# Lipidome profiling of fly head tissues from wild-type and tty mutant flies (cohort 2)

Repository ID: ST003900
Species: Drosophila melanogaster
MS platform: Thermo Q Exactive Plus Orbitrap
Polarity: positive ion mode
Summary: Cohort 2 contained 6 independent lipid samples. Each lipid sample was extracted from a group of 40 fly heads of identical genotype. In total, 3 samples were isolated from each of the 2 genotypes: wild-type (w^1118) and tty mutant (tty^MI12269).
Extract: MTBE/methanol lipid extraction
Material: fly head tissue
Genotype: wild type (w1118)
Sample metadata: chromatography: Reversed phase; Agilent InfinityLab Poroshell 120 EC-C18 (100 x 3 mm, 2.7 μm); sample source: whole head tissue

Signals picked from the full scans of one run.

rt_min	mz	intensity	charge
8.94	490.224	1.3e5	-
8.94	507.290	1.2e5	-
8.95	547.282	9.1e5	-
8.95	975.566	8.9e5	1
8.95	785.428	7.2e5	1
8.95	441.188	6.7e5	-
8.95	925.528	4.5e5	-
8.95	827.438	3.8e5	1
8.95	532.350	3.6e5	-
8.95	507.217	3.5e5	-
8.95	997.549	3.2e5	-
8.95	1017.590	2.6e5	1
8.95	427.220	2.6e5	-
8.95	320.315	2.3e5	-
8.95	449.254	2.0e5	-
8.95	546.399	1.8e5	-
8.95	603.314	1.5e5	-
8.95	392.351	1.5e5	-
8.95	578.217	1.2e5	-
8.96	444.299	4.4e5	-
8.96	622.303	3.7e5	-
8.96	678.253	3.7e5	-
8.96	460.318	3.1e5	2
8.96	497.243	3.0e5	-
8.96	562.244	2.6e5	-
8.96	482.833	2.1e5	-
8.96	559.288	2.0e5	-
8.96	440.321	1.4e5	-
8.96	1019.530	1.2e5	-
8.96	483.752	1.2e5	-
8.96	452.869	1.2e5	-
8.96	534.267	2.6e5	-
8.96	325.234	1.7e5	-
8.96	826.543	1.5e5	2
8.97	594.943	1.3e5	-
8.97	538.313	1.3e5	-
8.98	350.289	7.0e5	1
8.98	556.441	4.6e5	-
8.98	448.290	4.5e5	-
8.98	858.577	4.1e5	-
8.98	333.263	3.5e5	-
8.98	420.258	3.3e5	-
8.98	476.320	3.2e5	-
8.98	515.262	2.7e5	-
8.98	946.629	2.5e5	-
8.98	527.305	2.4e5	1
8.98	466.337	2.1e5	-
8.98	438.305	2.0e5	-
8.98	572.226	2.0e5	-
8.98	442.191	1.7e5	-
8.98	848.556	1.5e5	-
8.98	452.393	1.3e5	-
8.98	392.841	1.3e5	-
8.99	548.285	2.2e5	-
8.99	804.530	2.0e5	1
8.99	502.373	1.7e5	-
8.99	461.285	1.7e5	-
8.99	835.548	1.5e5	-
8.99	383.245	1.5e5	-
8.99	445.302	1.3e5	-
9.00	568.261	4.1e5	1
9.00	321.239	3.8e5	-
9.00	399.347	1.2e5	-
9.01	493.291	5.6e5	-
9.01	512.306	3.5e5	-
9.01	902.603	2.7e5	-
9.01	586.327	1.3e5	-
9.01	410.238	1.1e5	-
9.02	953.561	3.2e5	-
9.02	520.279	3.1e5	-
9.02	346.331	3.0e5	-
9.02	782.517	2.2e5	-
9.02	440.373	2.1e5	-
9.02	380.336	1.9e5	-
9.02	471.292	1.2e5	-
9.02	813.535	2.0e5	-
9.02	314.276	1.7e5	-
9.02	430.888	1.4e5	-
9.02	973.525	1.3e5	-
9.03	339.192	6.7e5	-
9.03	353.265	4.4e5	-
9.03	484.329	2.6e5	-
9.03	859.580	1.9e5	-
9.03	857.561	1.6e5	-
9.03	836.050	1.6e5	-
9.03	512.298	1.6e5	-
9.04	588.417	2.6e5	-
9.04	791.522	2.4e5	-
9.04	818.582	2.2e5	-
9.04	805.032	2.0e5	-
9.04	422.323	1.7e5	-
9.04	1003.587	1.3e5	-
9.04	329.268	1.3e5	-
9.05	814.551	3.9e5	1
9.05	484.257	2.1e5	2
9.05	954.564	2.0e5	-
9.05	661.505	1.7e5	-
9.06	518.346	2.4e5	-
9.07	930.564	7.5e5	-
9.07	487.296	4.6e5	-
9.07	428.276	3.4e5	-
9.07	577.263	1.7e5	-
9.07	792.024	1.6e5	2
9.07	999.540	1.3e5	-
9.07	458.347	1.2e5	-
9.07	346.294	1.2e5	-
9.07	1024.567	1.2e5	-
9.07	532.211	1.1e5	-
9.08	993.590	9.7e5	1
9.08	511.403	5.6e5	1
9.08	374.326	5.4e5	1
9.08	971.608	5.2e5	-
9.08	349.282	4.9e5	-
9.08	515.355	4.1e5	-
9.08	1036.640	3.2e5	-
9.08	770.011	3.1e5	-
9.08	319.267	3.0e5	-
9.08	783.019	2.4e5	2
9.08	814.036	2.1e5	-
9.08	557.444	2.0e5	-
9.08	497.265	1.9e5	-
9.08	475.281	1.5e5	-
9.08	338.328	2.1e5	-
9.08	510.282	2.0e5	-
9.08	306.254	1.9e5	-
9.09	1024.640	1.6e5	-
9.09	788.945	1.4e5	-
9.10	1051.657	7.2e5	2
9.10	1035.636	4.8e5	-
9.10	1064.661	2.8e5	-
9.10	972.611	2.3e5	-
9.10	524.351	2.1e5	-
9.10	488.299	2.0e5	-
9.10	531.824	1.9e5	2
9.10	506.330	1.7e5	-
9.10	746.561	1.7e5	-
9.10	416.292	1.5e5	-
9.10	625.314	1.2e5	-
9.11	327.300	9.3e5	-
9.11	560.293	4.5e5	-
9.11	332.279	4.1e5	-
9.11	1041.676	4.0e5	-
9.11	550.303	3.7e5	-
9.11	325.177	3.7e5	-
9.11	1027.618	2.2e5	-
9.11	505.282	2.1e5	-
9.11	656.261	2.1e5	-
9.11	428.420	2.0e5	-
9.11	327.250	2.0e5	-
9.11	574.258	1.8e5	-
9.11	520.716	1.8e5	-
9.11	469.392	1.8e5	-
9.11	1038.148	1.5e5	-
9.11	600.279	1.3e5	-
9.11	621.459	1.3e5	-
9.12	602.329	4.7e5	1
9.12	700.309	1.9e5	-
9.12	782.312	1.9e5	-
9.12	547.298	1.6e5	-
9.12	340.196	1.6e5	-
9.13	706.326	3.4e5	1
9.13	542.822	3.2e5	-
9.13	578.392	2.6e5	-
9.13	769.509	2.6e5	-
9.13	1015.571	2.1e5	-
9.13	422.310	2.0e5	-
9.13	519.961	2.0e5	-
9.13	488.274	2.0e5	-
9.13	462.297	2.0e5	-
9.13	788.979	1.8e5	2
9.13	634.279	1.8e5	-
9.13	322.294	1.6e5	-
9.13	360.310	1.2e5	-
9.13	338.830	1.2e5	-
9.14	1063.659	1.1e6	-
9.14	618.306	8.7e5	-
9.14	1050.655	8.0e5	2
9.14	393.239	6.3e5	1
9.14	468.389	6.3e5	-
9.14	411.250	4.9e5	1
9.14	539.312	4.3e5	2
9.14	725.483	3.3e5	-
9.14	462.258	3.0e5	-
9.14	775.480	2.1e5	-
9.14	771.528	2.0e5	-
9.14	774.556	1.9e5	-
9.14	1062.154	1.9e5	-
9.14	789.447	1.8e5	-
9.14	1023.636	1.7e5	-
9.14	675.650	1.4e5	-
9.14	458.235	1.3e5	-
9.14	402.651	1.2e5	-
9.15	391.206	4.4e5	-
9.15	509.278	4.0e5	-
9.15	502.328	4.0e5	1
9.15	621.314	2.0e5	-
9.15	519.965	1.7e5	-
9.15	388.341	1.5e5	-
9.15	550.805	1.2e5	-
9.15	761.005	2.4e5	-
9.15	627.298	2.1e5	-
9.15	902.535	1.7e5	-
9.16	1040.674	1.1e6	-
9.16	545.329	7.8e5	-
9.16	579.386	6.7e5	1
9.16	512.415	5.7e5	1
9.16	574.401	5.1e5	1
9.16	502.320	3.3e5	-
9.16	747.496	3.3e5	2
9.16	414.405	3.2e5	-
9.16	703.971	3.1e5	-
9.16	619.310	3.1e5	-
9.16	535.358	3.1e5	-
9.16	640.288	2.8e5	-
9.16	535.882	2.7e5	-
9.16	328.303	2.0e5	-
9.16	526.776	1.8e5	-
9.16	1031.597	1.6e5	-
9.16	644.420	1.6e5	-
9.16	591.886	1.5e5	-
9.16	483.236	1.4e5	-
9.16	589.420	1.4e5	-
9.16	463.301	1.4e5	-
9.16	483.247	1.4e5	-
9.16	594.943	1.2e5	-
9.17	1029.631	5.4e5	2
9.17	556.336	4.8e5	1
9.17	1040.627	4.7e5	2
9.17	471.329	4.5e5	-
9.17	770.525	3.5e5	-
9.17	738.491	2.9e5	-
9.17	473.345	2.2e5	-
9.17	1039.156	2.1e5	-
9.17	1049.652	2.0e5	-
9.17	789.986	1.9e5	-
9.17	561.296	1.7e5	-
9.18	518.289	6.2e5	-
9.18	411.303	2.3e5	-
9.18	1023.564	2.0e5	-
9.18	376.341	1.8e5	-
9.18	777.954	1.5e5	-
9.18	619.918	1.4e5	-
9.18	917.561	1.2e5	-
9.18	830.448	1.2e5	-
9.19	781.464	3.2e5	-
9.20	1041.587	5.5e5	1
9.20	730.530	3.3e5	1
9.20	1041.629	3.0e5	-
9.20	510.346	2.6e5	-
9.20	532.288	2.4e5	-
9.20	1031.096	2.3e5	-
9.20	1042.129	1.5e5	-
9.20	792.455	1.5e5	-
9.21	1001.582	4.6e5	1
9.21	1010.573	2.6e5	-
9.21	731.453	2.6e5	-
9.21	759.934	2.4e5	2
9.21	510.301	2.3e5	-
9.21	738.992	2.1e5	-
9.21	757.432	1.9e5	-
9.21	611.283	1.4e5	-
9.21	576.260	9.8e5	-
9.21	998.581	6.7e5	2
9.21	534.355	6.4e5	-
9.21	1008.608	4.7e5	1
9.21	502.327	4.1e5	-
9.21	681.457	2.9e5	2
9.21	477.964	2.7e5	-
9.21	561.285	2.5e5	-
9.21	529.781	2.4e5	-
9.21	448.339	2.4e5	-
9.21	1017.631	2.0e5	1
9.21	538.230	1.9e5	-
9.21	912.534	1.4e5	-
9.21	478.180	1.4e5	-
9.22	989.051	3.3e5	-
9.22	478.622	3.2e5	-
9.22	460.274	2.7e5	-
9.22	1029.127	2.6e5	-
9.22	914.550	1.9e5	1
9.22	327.192	1.7e5	-
9.22	1020.564	1.7e5	-
9.22	1007.565	1.2e5	-
9.23	1020.105	6.8e5	1
9.23	489.777	3.0e5	-
9.23	369.124	2.3e5	-
9.23	570.281	2.2e5	-
9.23	988.586	2.2e5	-
9.23	498.268	2.1e5	-
9.23	506.288	2.1e5	-
9.23	770.929	2.0e5	-
9.23	1030.594	2.0e5	-
9.23	499.347	1.3e5	-
9.23	790.488	1.3e5	-
9.24	999.541	6.8e5	-
9.24	531.323	6.8e5	-
9.24	505.251	4.1e5	2
9.24	1009.109	3.8e5	-
9.24	518.791	3.4e5	-
9.24	529.279	3.1e5	-
9.24	756.931	2.9e5	-
9.24	780.961	2.9e5	-
9.24	659.444	2.7e5	-
9.24	736.409	2.5e5	-
9.24	1035.578	2.1e5	-
9.24	768.423	2.1e5	-
9.24	746.899	2.0e5	-
9.24	614.214	1.9e5	-
9.24	778.913	1.8e5	2
9.24	319.229	1.6e5	-
9.24	985.623	1.3e5	-
9.24	994.526	1.2e5	-
9.25	565.397	6.3e5	1
9.25	979.565	4.7e5	1
9.25	467.376	4.3e5	-
9.25	1018.133	3.6e5	-
9.25	658.508	3.1e5	-
9.25	1027.587	3.0e5	1
9.25	703.470	2.8e5	-
9.25	716.478	2.7e5	2
9.25	1016.673	2.6e5	-
9.25	967.066	2.3e5	-
9.25	1006.564	2.1e5	2
9.25	311.294	1.8e5	-
9.26	579.412	6.4e5	1
9.26	516.239	6.2e5	-
9.26	517.251	5.6e5	-
9.26	1030.634	3.8e5	2
9.26	686.503	3.5e5	-
9.26	577.263	3.4e5	-
9.26	1009.572	3.0e5	2
9.26	987.584	2.6e5	2
9.26	526.275	2.0e5	-
9.26	483.307	1.5e5	-
9.26	680.244	1.5e5	-
9.27	978.060	7.5e5	-
9.27	1000.544	4.6e5	-
9.27	1007.604	4.4e5	-
9.27	726.499	3.6e5	1
9.27	767.922	2.8e5	-
9.27	477.959	2.8e5	-
9.27	728.420	2.0e5	-
9.27	747.400	1.7e5	-
9.28	306.263	1.1e6	1
9.28	560.282	6.0e5	-
9.28	999.584	4.7e5	-
9.28	735.908	3.4e5	-
9.28	725.985	2.3e5	-
9.28	582.264	2.0e5	-
9.28	1010.531	1.5e5	-
9.28	425.366	1.5e5	-
9.28	1022.526	1.3e5	-
9.28	539.315	1.2e5	-
9.28	640.288	1.2e5	-
9.28	344.157	1.2e5	-
9.28	497.265	1.0e6	2
9.28	988.549	2.7e5	1
9.28	313.365	2.5e5	-
9.28	503.329	1.9e5	-
9.28	591.886	1.5e5	-
9.28	420.258	1.5e5	-
9.28	439.210	1.5e5	-
9.28	643.481	1.4e5	-
9.28	406.355	1.3e5	-
9.28	528.304	1.3e5	-
9.28	659.512	1.3e5	-
9.29	532.211	4.6e5	-
9.29	478.625	2.8e5	-
9.29	503.282	2.5e5	-
9.29	518.245	2.1e5	-
9.29	727.919	1.9e5	-
9.29	979.062	1.9e5	-
9.29	1019.095	1.9e5	-
9.29	517.243	1.7e5	-
9.29	383.239	1.5e5	-
9.29	702.535	1.5e5	-
9.29	687.507	1.4e5	-
9.30	461.284	3.8e5	-
9.30	598.241	3.8e5	1
9.30	1021.522	2.8e5	-
9.30	532.327	2.1e5	-
9.30	1000.042	1.5e5	-
9.30	1017.556	1.4e5	-
9.30	771.428	1.3e5	-
9.30	461.277	1.2e5	-
9.31	604.258	3.5e5	-
9.31	1011.032	1.5e5	-
9.31	619.310	1.4e5	-
9.31	822.491	1.3e5	-
9.32	489.277	5.5e5	-
9.32	614.482	4.8e5	1
9.32	642.477	4.7e5	-
9.32	943.576	4.6e5	1
9.32	966.564	2.5e5	-
9.32	502.321	2.2e5	-
9.32	743.417	2.0e5	-
9.32	546.295	1.8e5	-
9.32	338.328	1.6e5	-
9.32	370.294	1.4e5	-
9.32	399.357	1.3e5	-
